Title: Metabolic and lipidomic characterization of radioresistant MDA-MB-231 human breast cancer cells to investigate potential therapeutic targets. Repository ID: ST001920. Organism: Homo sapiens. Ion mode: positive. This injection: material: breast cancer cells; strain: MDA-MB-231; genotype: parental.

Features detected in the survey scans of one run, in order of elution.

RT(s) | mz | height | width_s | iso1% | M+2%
97 | 894.9 | 2.0e4 | 7 | - | -
97 | 784.1 | 2.0e4 | 1 | - | -
97 | 687.1 | 2.0e4 | 3 | - | -
97 | 1043.0 | 2.0e4 | 11 | - | -
97 | 611.4 | 2.6e4 | 2 | - | -
97 | 576.3 | 2.4e4 | 6 | - | -
97 | 703.9 | 1.9e4 | 4 | - | -
97 | 759.7 | 2.9e4 | 2 | - | -
97 | 783.5 | 2.5e4 | 9 | - | -
97 | 806.0 | 2.0e4 | 3 | - | -
97 | 823.3 | 1.9e4 | 9 | 84 | -
97 | 1008.8 | 2.1e4 | 3 | - | -
97 | 597.2 | 1.7e4 | 1 | - | -
98 | 608.7 | 3.2e4 | 12 | - | -
98 | 611.9 | 2.7e4 | 4 | - | -
98 | 592.7 | 2.3e4 | 2 | - | -
98 | 1168.3 | 2.2e4 | 7 | - | -
98 | 906.6 | 2.0e4 | 1 | - | -
98 | 684.1 | 2.7e4 | 4 | - | -
98 | 796.6 | 2.4e4 | 11 | - | -
98 | 748.6 | 2.6e4 | 6 | - | -
98 | 985.3 | 2.5e4 | 2 | - | -
98 | 895.3 | 2.3e4 | 6 | - | -
98 | 1026.2 | 2.2e4 | 3 | - | -
98 | 596.8 | 1.9e4 | 4 | - | -
98 | 806.4 | 1.7e4 | 4 | - | -
98 | 832.8 | 1.7e4 | 1 | - | -
98 | 896.7 | 2.5e4 | 4 | - | -
98 | 703.4 | 2.4e4 | 2 | - | -
98 | 677.1 | 2.3e4 | 5 | - | -
98 | 687.9 | 2.2e4 | 12 | - | -
98 | 1007.7 | 1.9e4 | 2 | - | -
98 | 985.9 | 1.8e4 | 2 | - | -
98 | 1030.8 | 1.8e4 | 4 | - | -
98 | 759.0 | 3.4e4 | 2 | - | -
98 | 610.6 | 3.0e4 | 2 | - | -
98 | 564.1 | 2.7e4 | 9 | - | -
98 | 593.0 | 2.6e4 | 7 | - | -
98 | 1035.7 | 2.3e4 | 3 | - | -
98 | 763.5 | 2.0e4 | 5 | - | -
98 | 614.8 | 2.1e4 | 5 | - | -
98 | 537.2 | 2.1e4 | 4 | - | -
98 | 692.4 | 1.9e4 | 3 | - | -
98 | 616.7 | 1.9e4 | 11 | - | -
98 | 833.1 | 2.4e4 | 13 | - | -
98 | 773.5 | 1.9e4 | 9 | - | -
98 | 1169.5 | 1.8e4 | 5 | - | -
98 | 598.2 | 1.7e4 | 6 | - | -
98 | 784.7 | 3.7e4 | 3 | - | -
98 | 594.4 | 3.3e4 | 9 | - | -
98 | 532.2 | 3.1e4 | 4 | - | -
98 | 609.9 | 2.8e4 | 3 | - | -
98 | 815.3 | 2.3e4 | 1 | - | -
98 | 508.6 | 2.2e4 | 4 | - | -
98 | 797.4 | 2.1e4 | 10 | - | -
98 | 721.6 | 1.7e4 | 2 | - | -
98 | 812.2 | 1.7e4 | 4 | - | -
99 | 790.2 | 2.7e4 | 2 | - | -
99 | 798.8 | 2.5e4 | 6 | - | -
99 | 624.5 | 2.0e4 | 8 | - | -
99 | 1060.2 | 1.9e4 | 2 | - | -
99 | 813.5 | 1.8e4 | 4 | - | -
99 | 833.5 | 1.8e4 | 1 | - | -
99 | 792.5 | 1.7e4 | 8 | 69 | -
99 | 532.2 | 3.3e4 | 2 | - | -
99 | 537.3 | 2.1e4 | 3 | - | -
99 | 789.7 | 2.9e4 | 4 | - | -
99 | 684.2 | 2.8e4 | 4 | - | -
99 | 895.8 | 2.6e4 | 6 | - | -
99 | 808.2 | 2.3e4 | 4 | - | -
99 | 685.1 | 2.3e4 | 8 | - | -
99 | 590.8 | 2.1e4 | 3 | - | -
99 | 983.4 | 1.9e4 | 1 | - | -
99 | 834.7 | 2.1e4 | 3 | - | -
99 | 680.0 | 1.8e4 | 6 | - | -
99 | 768.5 | 2.8e4 | 3 | - | -
99 | 624.0 | 1.9e4 | 1 | - | -
99 | 944.1 | 1.7e4 | 3 | 90 | -
99 | 576.4 | 3.2e4 | 7 | - | -
99 | 734.8 | 3.0e4 | 2 | 58 | -
99 | 614.8 | 2.2e4 | 5 | 62 | -
99 | 613.2 | 2.1e4 | 6 | - | -
99 | 600.5 | 2.1e4 | 7 | - | -
99 | 809.6 | 2.1e4 | 6 | - | -
99 | 719.4 | 1.8e4 | 6 | - | -
99 | 599.5 | 1.8e4 | 3 | - | -
99 | 576.7 | 3.3e4 | 6 | - | -
99 | 734.3 | 2.4e4 | 1 | - | -
99 | 626.7 | 2.4e4 | 5 | - | -
99 | 1168.6 | 2.3e4 | 3 | - | -
99 | 600.7 | 2.2e4 | 1 | - | -
99 | 1086.9 | 1.8e4 | 4 | 72 | -
99 | 630.6 | 1.8e4 | 5 | - | -
99 | 706.5 | 2.3e4 | 4 | - | -
99 | 774.2 | 2.3e4 | 3 | - | -
99 | 579.9 | 2.2e4 | 13 | - | -
100 | 776.1 | 3.4e4 | 1 | - | -
100 | 744.4 | 1.9e4 | 1 | - | -
100 | 798.1 | 1.8e4 | 8 | - | -
100 | 1069.8 | 1.7e4 | 1 | 72 | -
